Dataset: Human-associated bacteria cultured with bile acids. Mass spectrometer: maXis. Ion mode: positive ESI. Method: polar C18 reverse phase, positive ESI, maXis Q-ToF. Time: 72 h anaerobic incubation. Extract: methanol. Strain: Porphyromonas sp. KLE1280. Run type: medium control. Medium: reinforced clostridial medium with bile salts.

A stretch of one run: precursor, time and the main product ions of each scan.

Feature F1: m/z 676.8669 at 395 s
Ion m/z|intensity
83.040|5
144.961|7
158.949|11
184.994|7
193.087|8
200.939|100
201.940|5
217.098|7
226.939|30
238.920|5
244.124|6
247.083|5
336.924|14
337.252|6
352.910|5
388.780|6
404.906|7
477.181|6

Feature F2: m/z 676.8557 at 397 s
Ion m/z|intensity
90.958|7
128.093|10
140.054|16
198.950|8
200.939|100
207.126|8
226.944|7
250.167|10
254.904|7
270.992|8
279.223|9
285.209|8
336.920|37
362.845|10
404.905|8
446.309|7
478.972|7
673.273|7

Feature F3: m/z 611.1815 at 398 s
Ion m/z|intensity
149.029|14
167.044|11
200.941|100
239.084|43
266.990|29
281.039|9
285.000|34
286.003|10
299.052|25
300.058|13
343.216|15
355.063|82
356.060|26
357.062|22
415.032|10
416.030|10
418.997|11
609.389|9

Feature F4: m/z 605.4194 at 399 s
Ion m/z|intensity
128.939|19
158.954|10
200.939|95
263.115|8
265.088|7
281.033|9
299.048|15
333.122|12
336.920|17
352.815|8
355.058|9
371.091|9
385.794|7
391.267|9
400.975|10
418.995|10
463.241|9
605.417|100

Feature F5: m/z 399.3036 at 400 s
Ion m/z|intensity
116.054|10
128.937|8
163.020|12
176.135|11
231.233|9
241.881|9
262.858|8
287.116|6
317.239|5
375.147|5
397.247|8
399.305|100

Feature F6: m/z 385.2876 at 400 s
Ion m/z|intensity
123.101|7
161.114|6
184.876|14
299.056|9
315.204|10
317.193|9
342.359|5
344.223|5
385.288|100

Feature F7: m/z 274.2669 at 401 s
Ion m/z|intensity
102.074|16
114.076|8
134.988|9
147.026|9
147.104|21
149.087|5
149.103|10
173.067|8
181.066|9
196.099|13
220.878|15
255.235|8
256.261|23
272.247|8
274.267|100

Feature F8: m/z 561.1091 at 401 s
Ion m/z|intensity
140.053|82
157.005|81
200.942|93
210.077|45
219.919|58
226.945|53
227.945|51
236.924|48
286.896|59
346.317|47
346.766|54
406.850|48
446.707|52
489.381|64
503.040|55
559.122|69
559.321|62
561.107|100

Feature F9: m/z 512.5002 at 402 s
Ion m/z|intensity
88.057|5
90.957|5
97.082|5
102.072|5
184.874|5
223.031|4
230.230|5
252.861|5
253.066|4
256.254|100
257.257|9
274.281|5
283.256|66
284.251|13
311.290|6
407.719|5
510.261|5
512.498|31

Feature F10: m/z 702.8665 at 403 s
Ion m/z|intensity
90.957|24
158.949|22
184.069|7
195.050|6
200.936|6
226.868|13
226.910|7
226.942|100
227.872|8
232.898|6
273.105|9
294.864|13
295.937|7
447.121|6
500.902|6
543.211|7
659.090|8
686.463|6

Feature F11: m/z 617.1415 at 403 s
Ion m/z|intensity
149.038|9
158.953|7
184.876|18
190.930|7
221.074|8
343.214|10
352.797|9
355.029|8
362.271|7
389.770|7
391.882|7
455.987|11
457.972|11
514.318|7
540.004|11
614.393|8
615.141|100
617.134|28

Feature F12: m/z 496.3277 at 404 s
Ion m/z|intensity
83.041|21
90.956|58
95.063|10
158.076|9
158.951|100
221.107|14
226.864|25
226.937|94
230.238|10
324.972|9
357.147|20
371.166|9
437.179|9
438.223|10
493.272|17
494.278|9
494.561|17
496.325|44

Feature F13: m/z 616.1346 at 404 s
Ion m/z|intensity
90.956|34
158.948|17
222.079|15
242.087|30
282.044|16
285.005|18
286.003|51
286.995|22
301.058|23
303.048|16
329.936|13
355.060|19
357.060|50
358.062|32
420.978|15
421.988|19
613.328|20
616.139|100

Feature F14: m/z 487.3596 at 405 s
Ion m/z|intensity
80.927|25
90.957|10
104.974|11
107.069|10
182.882|11
201.085|12
216.914|9
227.945|10
250.874|9
283.253|18
284.795|11
285.254|10
350.989|10
389.300|11
461.341|10
485.115|24
485.334|11
487.357|100

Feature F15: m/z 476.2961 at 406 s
Ion m/z|intensity
80.928|3
137.063|3
163.086|3
167.086|2
200.942|2
201.946|2
202.942|3
216.906|3
240.226|3
243.128|3
385.033|3
418.220|6
420.238|12
440.397|3
473.349|8
474.281|9
474.356|3
476.294|100

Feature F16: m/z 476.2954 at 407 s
Ion m/z|intensity
80.933|3
82.921|2
85.046|2
160.907|2
200.943|3
238.141|2
267.169|2
285.783|2
289.092|2
305.168|2
323.300|2
415.279|2
415.363|2
420.236|7
473.321|7
474.281|16
474.340|2
476.295|100

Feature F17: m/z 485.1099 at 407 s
Ion m/z|intensity
80.929|18
88.054|9
90.956|11
105.053|15
158.952|9
165.907|8
216.912|8
226.033|8
244.839|13
284.807|11
299.160|13
301.045|10
407.815|9
437.259|38
438.274|13
482.252|11
483.478|10
485.105|100

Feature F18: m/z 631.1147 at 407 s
Ion m/z|intensity
90.957|27
158.949|32
163.056|11
200.943|11
226.941|100
236.108|10
286.000|10
289.136|11
291.215|11
294.864|26
306.962|16
351.254|10
358.154|10
362.921|11
430.841|17
499.175|12
610.983|11
631.113|26

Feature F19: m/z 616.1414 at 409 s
Ion m/z|intensity
149.030|17
150.033|11
222.071|17
223.071|12
239.083|23
242.086|17
269.988|14
285.003|11
287.001|20
299.049|15
301.051|20
343.209|10
355.067|12
356.070|17
357.067|37
358.063|57
419.994|10
616.143|100

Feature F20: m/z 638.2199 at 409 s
Ion m/z|intensity
90.957|19
101.056|11
158.950|39
200.943|10
226.941|100
227.946|18
244.839|11
266.917|11
295.861|11
311.283|11
332.286|10
340.112|10
406.747|12
554.964|10
590.111|12
604.368|10
635.511|10
636.431|12

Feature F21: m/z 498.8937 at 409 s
Ion m/z|intensity
83.040|24
90.957|100
111.065|8
158.949|77
184.875|18
212.225|28
226.938|40
227.945|10
252.862|8
258.272|10
272.157|8
283.256|14
311.288|13
312.299|7
436.246|7
496.324|10
496.503|9
496.841|13

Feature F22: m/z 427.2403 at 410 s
Ion m/z|intensity
81.049|5
90.958|100
93.049|6
97.083|10
158.005|5
158.951|21
167.087|5
170.996|4
184.875|11
198.177|5
200.184|6
226.942|26
237.095|9
267.259|5
286.138|5
315.108|7
407.222|5
427.240|13

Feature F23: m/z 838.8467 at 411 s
Ion m/z|intensity
158.951|15
184.882|4
200.941|4
226.940|100
294.177|4
300.885|3
362.919|23
371.165|3
401.094|3
404.908|4
430.911|21
672.977|3
704.334|4

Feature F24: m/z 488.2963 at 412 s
Ion m/z|intensity
83.043|19
90.956|29
128.937|10
148.922|12
174.034|9
207.088|10
218.913|12
226.941|11
283.248|10
301.059|10
353.263|15
387.276|12
391.285|9
425.295|10
432.175|9
434.254|11
486.110|19
488.295|100

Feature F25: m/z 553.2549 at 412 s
Ion m/z|intensity
80.927|3
119.076|3
158.951|5
177.095|2
184.870|3
216.911|5
300.279|3
313.183|3
409.372|2
419.169|12
420.177|3
421.191|3
511.410|2
550.328|3
550.629|16
551.355|3
551.627|14
553.255|100

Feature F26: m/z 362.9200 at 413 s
Ion m/z|intensity
90.957|100
92.961|5
99.027|4
111.028|4
158.949|61
180.932|4
184.877|9
191.171|5
226.939|25
346.162|4
348.157|5
361.267|4
361.372|4

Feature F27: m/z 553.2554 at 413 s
Ion m/z|intensity
158.951|5
184.879|2
216.913|4
219.118|2
226.936|3
242.932|2
283.255|3
285.082|2
287.141|2
298.337|4
354.255|2
419.175|7
420.194|4
437.264|4
550.337|2
550.625|28
551.632|13
553.254|100

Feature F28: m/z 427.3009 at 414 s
Ion m/z|intensity
90.957|100
91.031|9
95.066|9
104.975|11
108.060|8
127.099|11
158.949|69
185.889|16
189.003|20
226.939|29
301.132|16
302.136|8
358.146|11
387.152|8
398.141|8
409.377|9
425.207|9
427.297|78

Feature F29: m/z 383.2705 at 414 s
Ion m/z|intensity
121.087|9
144.130|5
177.076|8
184.878|13
193.075|7
201.036|7
250.169|7
253.873|4
302.044|4
317.194|4
326.344|4
340.345|6
346.780|6
347.268|4
367.260|7
380.386|5
381.194|8
383.273|100

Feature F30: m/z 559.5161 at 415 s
Ion m/z|intensity
80.927|11
90.958|11
156.973|4
158.947|12
184.879|5
200.940|10
210.173|4
216.908|5
218.907|4
226.943|4
228.190|4
256.249|8
287.978|4
288.142|13
357.136|6
372.999|5
518.993|4
559.518|100

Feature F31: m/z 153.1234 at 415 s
Ion m/z|intensity
93.041|2
94.048|4
96.063|25
97.065|2
98.067|6
111.074|5
125.089|5
153.124|100

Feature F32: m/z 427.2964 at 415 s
Ion m/z|intensity
84.060|5
90.957|81
110.084|5
158.949|100
160.107|5
184.868|5
220.953|5
226.940|21
239.090|4
242.836|7
244.908|5
301.132|7
313.110|6
315.113|11
316.113|5
325.305|6
357.141|8
427.297|46

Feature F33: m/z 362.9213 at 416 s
Ion m/z|intensity
90.958|100
91.961|8
158.950|31
159.954|5
167.137|4
184.877|9
186.874|4
226.943|11
361.147|4
361.226|8

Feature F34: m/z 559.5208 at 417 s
Ion m/z|intensity
80.928|3
90.957|7
91.962|3
109.088|3
128.935|5
150.985|3
158.948|7
200.939|7
205.068|3
216.912|5
226.948|8
235.142|3
240.219|3
293.029|3
352.815|3
357.138|2
502.366|3
559.518|100

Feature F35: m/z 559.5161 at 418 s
Ion m/z|intensity
132.971|3
137.046|4
158.954|3
199.063|3
216.916|4
226.939|7
237.134|3
238.914|3
259.161|4
265.037|3
269.103|4
284.291|3
291.104|3
310.805|3
359.132|4
423.392|3
556.511|3
559.514|100

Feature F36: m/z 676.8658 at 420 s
Ion m/z|intensity
83.040|9
151.062|4
158.949|5
181.071|3
200.939|100
201.946|4
217.095|3
224.973|3
226.944|9
268.928|5
294.857|4
336.919|33
404.905|4
584.826|3
605.383|6
673.423|3
675.103|4

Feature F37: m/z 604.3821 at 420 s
Ion m/z|intensity
90.967|2
128.941|6
158.948|4
200.940|39
225.029|2
242.929|2
284.975|2
307.164|2
320.858|2
329.993|2
352.832|2
490.390|2
548.318|13
549.319|5
578.377|3
601.259|2
602.374|10
604.381|100

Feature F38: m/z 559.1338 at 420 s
Ion m/z|intensity
80.927|5
90.957|7
148.936|3
158.949|5
216.913|6
266.028|3
283.256|13
288.149|5
311.287|14
350.876|3
356.064|4
357.138|5
357.161|4
421.181|4
435.289|3
515.217|3
557.492|5
559.136|100

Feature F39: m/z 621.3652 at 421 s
Ion m/z|intensity
200.937|12
204.961|6
216.909|7
226.945|13
241.139|5
269.928|6
318.861|6
335.219|5
341.229|5
519.290|7
520.297|8
521.299|14
522.349|6
540.012|14
618.135|7
619.356|6
619.447|8
621.364|100

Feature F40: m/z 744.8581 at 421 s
Ion m/z|intensity
83.042|6
90.960|4
158.951|7
184.061|6
195.126|5
200.941|100
226.944|5
228.947|3
269.944|4
272.953|5
301.207|6
336.924|43
337.927|4
368.881|4
404.829|4
404.912|14
472.908|4
499.169|4
